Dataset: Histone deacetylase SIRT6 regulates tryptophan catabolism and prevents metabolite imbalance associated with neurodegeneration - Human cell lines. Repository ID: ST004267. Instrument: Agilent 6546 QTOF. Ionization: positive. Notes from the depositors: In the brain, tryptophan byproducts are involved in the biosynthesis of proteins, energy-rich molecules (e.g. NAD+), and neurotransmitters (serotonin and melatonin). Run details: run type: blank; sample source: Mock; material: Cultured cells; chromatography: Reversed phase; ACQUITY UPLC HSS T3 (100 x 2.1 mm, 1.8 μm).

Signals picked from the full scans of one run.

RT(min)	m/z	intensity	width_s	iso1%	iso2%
18.00	110.509	2.0e4	16	-	-
18.00	639.222	1.8e4	29	-	-
18.00	149.952	1.5e4	24	-	-
18.00	961.465	1.5e4	26	90	-
18.00	853.428	1.3e4	10	93	-
18.00	706.933	1.2e4	26	94	-
18.00	625.969	1.0e4	13	-	-
18.00	950.957	9.5e3	23	105	-
18.00	151.949	9.0e3	16	-	-
18.00	819.422	8.0e3	11	-	-
18.00	817.949	7.7e3	10	-	-
18.03	722.413	2.7e4	19	84	-
18.03	815.953	1.7e4	10	77	-
18.03	722.997	1.2e4	11	110	-
18.03	825.968	1.2e4	18	87	-
18.03	192.976	1.1e4	18	-	-
18.03	73.989	1.0e4	15	-	-
18.03	184.073	8.3e3	29	-	-
18.03	818.958	8.0e3	10	83	-
18.05	947.452	4.4e4	24	89	-
18.05	94.502	1.9e4	25	-	-
18.05	631.970	1.8e4	25	88	-
18.05	95.501	1.6e4	19	-	-
18.05	204.086	1.4e4	31	-	-
18.05	896.982	1.1e4	16	88	-
18.05	789.966	1.1e4	21	-	-
18.05	814.981	1.0e4	25	71	-
18.05	795.468	9.9e3	23	-	-
18.05	673.306	9.8e3	15	97	-
18.05	812.418	8.5e3	10	-	-
18.05	833.514	8.0e3	24	-	-
18.05	573.486	7.9e3	13	-	-
18.05	955.015	7.8e3	14	-	-
18.07	924.501	2.8e4	25	106	-
18.07	918.685	2.5e4	30	-	-
18.07	178.990	1.7e4	20	-	-
18.07	156.042	1.4e4	14	-	-
18.07	979.984	9.2e3	25	-	-
18.07	853.439	8.9e3	20	-	-
18.07	544.305	8.7e3	8	-	-
18.07	945.501	8.5e3	33	-	-
18.07	666.976	8.1e3	8	86	-
18.09	890.654	3.8e4	28	56	24
18.09	938.964	3.0e4	21	64	-
18.09	801.974	2.0e4	24	82	-
18.09	931.482	1.9e4	35	-	-
18.09	274.091	1.8e4	33	-	-
18.09	970.980	1.7e4	19	99	-
18.09	945.950	1.7e4	50	-	-
18.09	910.484	1.6e4	25	96	-
18.09	991.985	1.4e4	18	99	-
18.09	625.978	1.2e4	18	87	-
18.09	647.657	1.2e4	30	102	-
18.09	952.980	1.1e4	15	-	-
18.09	172.990	1.0e4	18	-	-
18.09	938.516	8.8e3	24	107	-
18.09	830.484	8.1e3	23	-	-
18.09	942.473	7.9e3	19	-	-
18.09	672.304	7.8e3	11	-	-
18.11	96.011	4.0e4	20	-	-
18.11	152.477	3.6e4	16	33	-
18.11	654.333	3.6e4	23	90	-
18.11	704.357	2.8e4	28	104	-
18.11	454.154	2.7e4	34	-	-
18.11	879.456	2.4e4	20	90	-
18.11	125.964	2.0e4	36	-	-
18.11	869.444	1.2e4	16	87	-
18.11	632.971	1.0e4	15	60	-
18.11	329.120	9.3e3	34	-	-
18.11	962.965	9.1e3	21	-	-
18.11	802.978	9.1e3	24	-	-
18.11	569.217	8.4e3	10	-	-
18.11	808.981	8.4e3	26	-	-
18.11	845.369	8.2e3	10	-	-
18.11	74.988	7.9e3	9	-	-
18.11	137.964	7.6e3	25	-	-
18.11	990.999	7.6e3	18	-	-
18.13	348.069	3.4e4	61	-	-
18.13	116.524	2.2e4	19	-	-
18.13	745.249	1.9e4	25	35	-
18.13	108.961	1.9e4	24	-	-
18.13	919.688	1.4e4	31	49	-
18.13	124.956	1.4e4	31	-	-
18.13	921.496	1.1e4	28	-	-
18.13	618.633	1.1e4	25	-	-
18.13	794.966	1.1e4	28	-	-
18.13	943.953	9.9e3	15	94	-
18.13	147.993	7.8e3	25	-	-
18.15	789.465	2.7e4	28	-	-
18.15	181.977	2.4e4	18	-	-
18.15	852.939	9.5e3	30	-	-
18.15	699.243	8.9e3	28	-	-
18.15	781.483	8.5e3	31	-	-
18.15	845.223	8.5e3	13	-	-
18.15	944.950	8.0e3	9	86	-
18.15	167.998	7.6e3	11	-	-
18.17	613.330	3.3e4	28	91	-
18.17	946.451	2.6e4	53	90	-
18.17	631.303	1.3e4	40	76	-
18.17	939.471	1.3e4	20	56	104
18.17	931.984	1.0e4	25	-	-
18.17	938.992	1.0e4	20	85	-
18.17	754.015	1.0e4	24	74	-
18.17	623.008	9.4e3	31	75	-
18.17	713.700	8.9e3	33	113	-
18.17	96.511	8.3e3	14	-	-
18.19	933.506	3.1e4	34	99	-
18.19	930.480	2.5e4	31	100	-
18.19	926.944	1.6e4	23	85	-
18.19	692.918	1.0e4	28	-	-
18.19	939.506	8.1e3	10	87	-
18.21	618.298	1.1e4	21	-	-
18.21	815.954	8.2e3	14	-	-
18.23	920.997	2.4e4	30	-	-
18.23	960.963	1.1e4	50	-	-
18.23	753.684	1.0e4	21	-	-
18.26	884.739	3.1e4	29	113	-
18.26	622.673	1.2e4	29	-	-
18.26	614.336	9.6e3	8	-	-
18.26	944.496	9.5e3	33	97	-
18.28	917.736	9.5e3	36	-	-
18.28	944.382	7.7e3	36	-	-
18.28	994.991	7.6e3	21	79	-
18.30	886.413	7.9e3	20	-	-
18.32	794.687	1.6e4	25	103	-
18.32	281.913	1.3e4	40	-	-
18.32	916.396	7.9e3	35	-	-
18.34	238.943	1.8e4	39	-	-
18.34	266.937	1.7e4	29	-	-
18.34	280.915	1.4e4	23	-	-
18.34	354.840	1.3e4	10	-	-
18.34	695.316	1.2e4	25	-	-
18.34	704.667	9.7e3	30	106	-
18.34	356.840	8.7e3	18	-	-
18.34	239.888	8.3e3	14	-	-
18.36	925.741	3.2e4	26	110	-
18.36	254.915	1.5e4	24	-	-
18.38	758.013	2.4e4	29	100	-
18.40	926.745	2.3e4	29	-	-
18.40	749.341	1.7e4	31	37	-
18.40	694.809	1.4e4	26	-	-
18.40	694.558	1.1e4	25	-	-
18.42	172.956	4.0e4	6	-	-
18.42	174.954	1.7e4	5	-	-
18.42	171.959	1.4e4	6	-	-
18.42	709.327	1.4e4	35	104	-
18.42	927.080	1.3e4	28	-	-
18.42	795.356	1.2e4	28	72	-
18.42	162.907	1.1e4	26	-	-
18.42	764.348	1.0e4	36	-	-
18.42	631.638	8.8e3	35	-	-
18.42	927.414	7.8e3	31	-	-
18.44	758.683	2.5e4	33	98	-
18.44	916.731	1.2e4	30	119	-
18.44	695.657	1.1e4	20	-	-
18.44	704.330	7.8e3	23	-	-
18.46	749.676	1.7e4	30	79	-
18.46	695.060	1.4e4	25	-	-
18.46	709.996	8.4e3	39	-	-
18.49	165.982	2.8e4	24	-	-
18.49	258.886	2.3e4	19	-	-
18.49	242.884	9.7e3	24	-	-
18.49	225.911	9.6e3	21	-	-
18.51	759.353	1.3e4	36	-	-
18.53	763.345	3.1e4	33	102	-
18.55	764.014	2.1e4	33	-	-
18.61	869.748	8.7e3	38	-	-
18.63	97.529	2.6e4	51	-	-
18.63	869.605	9.2e3	28	-	-
18.63	870.033	9.2e3	38	-	-
18.74	77.015	1.8e4	59	-	-
18.74	870.180	9.3e3	16	-	-
18.74	869.891	7.8e3	34	-	-
18.76	885.074	9.3e3	10	-	-
18.78	76.039	9.3e3	110	-	-
18.78	193.989	8.6e3	91	-	-
18.82	132.003	1.3e4	108	-	-
18.84	173.030	1.0e4	110	-	-
18.94	204.966	7.7e3	95	-	-
18.99	171.034	1.4e4	83	-	-
19.03	199.029	4.4e4	101	-	-
19.05	209.945	1.4e4	98	-	-
19.05	168.016	8.5e3	105	-	-
19.09	98.008	1.9e4	80	-	-
19.11	350.932	1.4e4	128	-	-
19.11	131.930	1.2e4	86	-	-
19.13	82.026	7.7e3	11	-	-
19.15	201.991	1.4e4	80	-	-
19.15	133.972	1.2e4	68	-	-
19.15	112.979	8.3e3	68	-	-
19.17	247.943	2.0e4	60	-	-
19.17	174.953	1.9e4	85	-	-
19.17	261.490	1.4e4	142	-	-
19.17	186.989	8.5e3	11	-	-
19.24	200.994	4.9e4	69	-	-
19.24	109.022	4.1e4	59	-	-
19.24	271.916	1.7e4	58	-	-
19.24	318.886	1.0e4	55	-	-
19.26	98.512	3.5e4	61	-	-
19.26	99.010	1.3e4	58	-	-
19.26	122.971	1.1e4	71	-	-
19.26	286.891	1.1e4	48	-	-
19.26	87.924	1.0e4	81	-	-
19.26	246.862	8.6e3	53	-	-
19.26	200.422	8.4e3	44	-	-
19.28	172.956	5.0e4	94	-	-
19.28	328.915	2.9e4	45	-	-
19.28	348.946	2.6e4	94	-	-
19.28	67.996	1.6e4	58	-	-
19.28	77.999	8.7e3	61	-	-
19.28	289.889	8.2e3	54	-	-
19.30	120.968	1.5e4	68	-	-
19.30	69.494	1.3e4	58	-	-
19.30	328.433	1.0e4	85	-	-
19.30	100.932	9.6e3	68	-	-
19.34	113.963	4.8e4	64	-	-
19.34	285.893	1.3e4	49	-	-
19.38	118.094	3.3e4	28	-	-
19.38	72.937	3.0e4	84	-	-
19.38	371.948	9.2e3	81	-	-
19.38	154.988	8.8e3	56	-	-
19.38	183.997	8.6e3	14	-	-
19.38	71.929	7.8e3	90	-	-
19.40	304.891	4.1e4	70	-	-
19.40	404.815	1.2e4	51	-	-
19.43	149.955	1.8e4	90	-	-
19.43	148.473	1.2e4	58	-	-
19.43	288.890	1.1e4	43	-	-
19.45	79.942	7.6e3	55	-	-
19.47	127.457	3.7e4	58	-	-
19.47	337.433	1.8e4	114	29	-
19.47	336.934	8.9e3	134	-	-
19.49	127.961	1.7e4	50	-	-
19.49	97.932	1.1e4	58	-	-
19.55	357.447	1.4e4	108	-	-
19.57	146.972	1.0e4	38	-	-
19.57	89.015	7.7e3	10	-	-
19.59	160.964	2.0e4	115	-	-
19.61	303.883	1.4e4	100	-	-
19.61	231.959	7.7e3	109	-	-
19.63	276.896	1.8e4	80	-	-
19.65	118.094	3.4e4	15	-	-
19.70	176.971	1.4e4	103	-	-
19.78	138.480	1.4e4	147	-	-
19.95	88.516	7.9e3	16	-	-
19.95	193.929	7.7e3	65	-	-
21.24	90.513	8.4e3	11	-	-
